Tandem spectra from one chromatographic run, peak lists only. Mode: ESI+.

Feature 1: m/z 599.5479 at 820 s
599.5529: 100
597.4582: 7
597.4228: 6
357.2267: 6
163.1093: 5
596.3930: 5
282.2856: 4
312.3277: 4
199.1448: 3
365.1955: 3
182.0698: 3
325.1964: 3
144.9338: 3
259.0886: 3
597.7966: 3
291.3517: 3
468.8530: 3
558.2633: 3

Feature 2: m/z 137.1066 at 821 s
137.1074: 100
94.0676: 9
80.9330: 5

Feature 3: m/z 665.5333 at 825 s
665.5346: 100
663.4324: 10
663.4836: 7
202.1223: 4
663.1074: 3
662.4493: 3
662.5327: 3
158.9639: 3
427.1593: 3
177.1273: 2
327.8832: 2
109.1031: 2
615.5344: 2
634.5460: 2
325.1924: 2
565.1659: 2
663.5605: 2
347.2551: 2

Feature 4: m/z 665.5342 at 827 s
665.5340: 100
663.4737: 5
663.5567: 4
325.2381: 3
663.1206: 3
662.6134: 2
662.4357: 2
646.9365: 2
662.5150: 2
536.4453: 2
646.4705: 2
612.4600: 2
663.4031: 2
399.1928: 2
162.1405: 2
460.7229: 2
662.7327: 2
97.1028: 2

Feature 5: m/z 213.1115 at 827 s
213.1131: 100
131.0612: 18
145.0784: 17
172.1773: 17
186.0255: 15
187.9139: 6

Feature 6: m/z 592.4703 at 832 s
592.4708: 100
590.4717: 30
576.4412: 28
577.4388: 14
164.9190: 9
202.1228: 8
589.5519: 8
578.4346: 5
548.4107: 5
278.1290: 4
589.3924: 4
142.9409: 4
247.0733: 3
511.2750: 3
590.5504: 3
311.1390: 3
511.3062: 3
173.0938: 3

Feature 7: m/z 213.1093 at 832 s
213.1109: 100
130.0870: 17
112.0787: 9
89.0300: 7

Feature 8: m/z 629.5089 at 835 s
629.5128: 100
560.4968: 33
627.4617: 22
626.5643: 17
561.5003: 15
626.4789: 12
321.2343: 9
586.4467: 9
216.1413: 8
355.1896: 8
626.4498: 8
152.9563: 8
257.2117: 7
204.1300: 7
627.4105: 7
98.0624: 7
185.8892: 7
355.0724: 7

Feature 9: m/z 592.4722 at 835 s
592.4729: 100
576.4397: 32
577.4391: 10
202.1216: 9
590.4645: 9
548.4124: 8
589.5524: 5
188.1097: 4
217.1424: 4
564.4496: 2
549.4075: 2
578.4440: 2
142.9364: 2
511.2838: 2
563.4387: 2
174.0920: 2
296.1223: 2
590.3899: 2

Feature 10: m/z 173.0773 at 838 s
173.0802: 100
128.1066: 11

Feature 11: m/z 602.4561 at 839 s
602.4551: 100
599.5510: 13
321.1408: 11
322.1385: 7
587.4293: 6
474.3046: 6
162.9969: 5
572.4312: 5
600.5465: 5
292.1324: 5
226.9448: 5
521.2130: 5
544.3751: 5
531.3764: 4
349.1634: 4
599.4785: 4
334.1442: 4
347.2726: 4

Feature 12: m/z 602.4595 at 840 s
602.4571: 100
600.5011: 17
599.5371: 13
321.1400: 13
348.2106: 10
404.2126: 10
226.9464: 9
309.1350: 8
293.1387: 7
308.1679: 6
335.1487: 6
446.2769: 6
502.3445: 6
600.4173: 6
322.1194: 5
474.3040: 5
199.1160: 5
516.3488: 5

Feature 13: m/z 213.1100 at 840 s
213.1130: 100
170.1962: 11
130.0870: 10
129.0753: 9
168.0775: 9
87.9765: 8
131.0463: 8

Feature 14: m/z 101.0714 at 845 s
101.0723: 100
98.0083: 5

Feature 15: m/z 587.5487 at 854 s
587.5508: 100
576.4471: 13
226.9503: 6
80.9494: 3
577.4413: 3
549.4070: 3
523.3246: 3
322.1469: 3
574.3057: 3
585.4615: 2
255.2886: 2
236.0923: 2
521.3912: 2
82.9446: 2
164.9192: 2
548.4244: 2
158.9623: 2
202.1168: 2

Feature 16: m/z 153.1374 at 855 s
153.1403: 100
135.0663: 6

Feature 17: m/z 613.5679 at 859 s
613.5617: 100
264.2704: 3
610.4166: 3
263.1631: 3
357.2787: 3
410.8597: 3
156.1196: 3
402.4043: 3
523.7966: 3
611.9361: 3
382.8788: 2
223.1338: 2
235.9110: 2
216.9216: 2
610.3500: 2
611.4977: 2
133.1068: 2
314.0131: 2

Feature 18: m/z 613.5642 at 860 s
613.5640: 100
512.9849: 4
611.4854: 4
311.0052: 3
182.0652: 3
566.5816: 3
588.2564: 3
611.8920: 3
219.1786: 3
593.6656: 3
264.1595: 3
184.8904: 2
442.4566: 2
611.5173: 2
335.1387: 2
242.8543: 2
468.3563: 2
564.4230: 2

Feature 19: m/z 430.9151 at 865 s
226.9478: 100
158.9637: 49
90.9768: 36
429.3751: 26
258.0082: 23
428.2533: 14
210.0793: 14
362.9328: 14
150.1007: 12
190.9160: 11
379.0048: 10
159.9637: 10
177.0945: 9
225.0512: 8
391.1208: 8
365.1253: 8
428.4056: 8
417.2399: 7

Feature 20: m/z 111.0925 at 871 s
111.0914: 100
100.9506: 14
88.0063: 12
97.0099: 11

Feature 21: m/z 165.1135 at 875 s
165.1108: 100
124.0876: 40
148.0897: 29
125.0838: 28
125.0547: 10
83.0614: 7
145.9603: 7

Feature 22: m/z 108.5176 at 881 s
97.9489: 100
106.0159: 94
104.0520: 77
97.0100: 74
96.0105: 70
79.0014: 64
98.0176: 60
88.0052: 49
106.9936: 28

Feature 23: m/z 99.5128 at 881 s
97.0102: 100
88.0055: 38
76.0055: 3
74.9396: 3
89.0049: 3
91.0154: 3

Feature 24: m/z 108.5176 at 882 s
98.0134: 100
97.0089: 67
87.0050: 35
105.0145: 25
88.0067: 25
77.9990: 19
106.0137: 12
82.9960: 12
75.0011: 12
96.0109: 12
105.9977: 12
85.9925: 11
91.0045: 11
81.9391: 11
86.9213: 8
100.0273: 6
88.9496: 5

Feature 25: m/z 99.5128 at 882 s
97.0101: 100
88.0053: 32
89.0040: 10
79.0020: 10
98.0068: 9
96.0091: 5
87.0065: 4
74.9388: 4

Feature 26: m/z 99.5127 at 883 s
97.0099: 100
88.0051: 41
87.0050: 27
96.0099: 14
98.0073: 13
78.9995: 6
89.0051: 5
74.9380: 4
86.9578: 3

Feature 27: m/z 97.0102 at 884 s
87.0054: 100
88.0056: 20

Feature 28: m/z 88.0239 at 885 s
86.0072: 100
78.0011: 50
82.9981: 17
84.9916: 8
82.9460: 5

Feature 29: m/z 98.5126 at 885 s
96.0098: 100
87.0050: 95
97.0098: 9
78.0002: 7
86.0085: 5
90.9493: 5
95.0125: 4

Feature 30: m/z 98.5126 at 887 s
87.0052: 100
96.0100: 94
97.0099: 9
90.9474: 9
78.0008: 8
95.0117: 7

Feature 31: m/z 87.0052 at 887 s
86.0089: 100
86.5084: 11
87.0100: 10
86.0551: 6

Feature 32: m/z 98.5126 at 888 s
96.0098: 100
87.0050: 96
86.0071: 7
78.0004: 7
90.9483: 5
88.0061: 4
97.0092: 4

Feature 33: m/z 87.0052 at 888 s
87.0068: 100
77.9985: 72
77.0036: 64

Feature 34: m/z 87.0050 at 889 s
87.0065: 100
82.9962: 61
78.0049: 38

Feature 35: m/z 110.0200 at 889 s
87.0050: 100
96.0097: 62
99.0131: 34
98.0149: 11
78.0003: 10
86.0072: 10
95.0119: 6
105.0152: 6
108.0189: 4
97.0105: 4
90.9480: 3

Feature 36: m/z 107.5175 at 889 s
86.0076: 100
77.0021: 21
95.0122: 21
87.0042: 19
96.0089: 12
104.0170: 10
77.9998: 6
97.0106: 6
94.9439: 5
99.0153: 5
88.9503: 4
81.9943: 4
97.9376: 4
88.9311: 3
79.9437: 3

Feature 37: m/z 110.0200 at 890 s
87.0052: 100
96.0100: 69
99.0133: 43
98.0143: 15
78.0003: 12
86.0076: 11
105.0144: 8
95.0121: 6
97.0107: 4
108.0176: 4
99.9488: 3

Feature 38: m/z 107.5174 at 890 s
95.0115: 100
86.0070: 78
96.0092: 27
98.9474: 19
104.0074: 18
93.0197: 17
78.0008: 15
86.0436: 15
96.9349: 15
77.0012: 14
86.0344: 14
96.1326: 13
105.0257: 12
86.9876: 12
79.0016: 12
97.9563: 10
98.0061: 9
104.0315: 7

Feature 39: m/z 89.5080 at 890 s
87.0050: 100
86.0078: 12
77.9997: 8

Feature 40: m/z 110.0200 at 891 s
87.0054: 100
96.0100: 73
99.0139: 39
98.0141: 14
78.0007: 13
86.0071: 10
105.0148: 9
95.0117: 5
97.0096: 5
108.0183: 5
99.9479: 4

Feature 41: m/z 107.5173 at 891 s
95.0122: 100
86.0062: 90
98.0142: 35
87.0046: 32
96.0093: 30
84.0146: 27
93.0200: 20
97.9526: 18
81.0117: 18
105.0106: 15
98.9532: 13
78.0704: 11
88.9411: 11
77.0009: 11
104.0168: 9
97.8859: 9
99.0080: 9

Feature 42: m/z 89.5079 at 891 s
87.0049: 100
78.0005: 9
86.0074: 9

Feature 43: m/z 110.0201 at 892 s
87.0049: 100
96.0097: 71
99.0128: 34
77.9996: 13
86.0074: 11
98.0154: 9
105.0152: 5
99.9471: 5
95.0133: 4
108.0182: 4
110.0202: 4
90.9475: 3

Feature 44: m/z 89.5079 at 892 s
87.0049: 100
86.0069: 14
78.0006: 8

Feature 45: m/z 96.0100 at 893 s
86.0064: 100
81.0327: 77
94.0188: 70
87.0063: 60

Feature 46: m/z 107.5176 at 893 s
86.0079: 100
93.0200: 66
87.0058: 49
95.0130: 33
88.9543: 21
87.0338: 19
75.0116: 15
77.0044: 11
82.0012: 11
97.0085: 11
103.0153: 11
106.0044: 7
89.9516: 7
97.9501: 5

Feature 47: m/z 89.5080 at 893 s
87.0051: 100
86.0076: 14
78.0003: 5

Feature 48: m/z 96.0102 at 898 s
87.0051: 100
96.0095: 49
86.0074: 18
90.9479: 6
77.9998: 5

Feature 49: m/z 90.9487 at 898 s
87.0051: 100
90.9490: 12
77.9998: 11

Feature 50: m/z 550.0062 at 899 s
538.5040: 100
526.9928: 86
527.4923: 26
539.5024: 19
526.5010: 16
133.9689: 16
537.4974: 13
527.9952: 13
525.9968: 13
540.5029: 12
537.0067: 11
539.0115: 9
490.9291: 5
115.9589: 5
529.5056: 5
528.7177: 5
481.5205: 4
518.1883: 4

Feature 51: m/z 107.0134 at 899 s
87.0057: 100
96.0108: 67
99.9485: 25
86.0090: 23
90.9480: 16
100.9527: 10
93.0221: 10
98.0142: 9
87.0822: 6
88.9493: 5
78.0007: 5
77.0173: 5
81.9386: 4
105.0576: 3
105.0703: 3

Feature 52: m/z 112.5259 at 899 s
97.0107: 100
88.0061: 66
87.0050: 60
90.9491: 55
99.0136: 50
106.0157: 48
96.0098: 27
98.0098: 19
107.0134: 15
100.9435: 12
79.0000: 9
89.0023: 7
88.9514: 6
105.0150: 6
101.9503: 6
109.0172: 5
85.0167: 5
99.9485: 4

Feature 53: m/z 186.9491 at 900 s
117.9793: 100
181.9466: 83
118.9440: 83
163.9383: 81
119.9755: 75
136.9531: 52
84.9628: 42
145.9312: 40
153.9544: 35
114.9707: 33
127.9728: 33
143.9532: 32
98.9752: 31
131.9748: 31
116.9702: 31
107.9527: 30
113.9634: 27
128.9498: 26

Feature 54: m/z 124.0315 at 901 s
99.9495: 100
90.9478: 52
113.9638: 42
84.9616: 27
117.9593: 11
108.9581: 10
116.9716: 10
115.9424: 9
121.9760: 8
115.9694: 8
109.9446: 8
79.0392: 7
74.9415: 7
81.0500: 7
110.9707: 7
88.0193: 6
111.0219: 6
96.0477: 5

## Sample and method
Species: Mus musculus
Instrument: maXis
Run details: time: 2 months; treatment: normal chow diet; material: feces; method: reverse phase C18, ESI positive, maXis Impact HD; strain: C57Bl/6; extract: ethanol-water (9:1); antibiotics: none
Data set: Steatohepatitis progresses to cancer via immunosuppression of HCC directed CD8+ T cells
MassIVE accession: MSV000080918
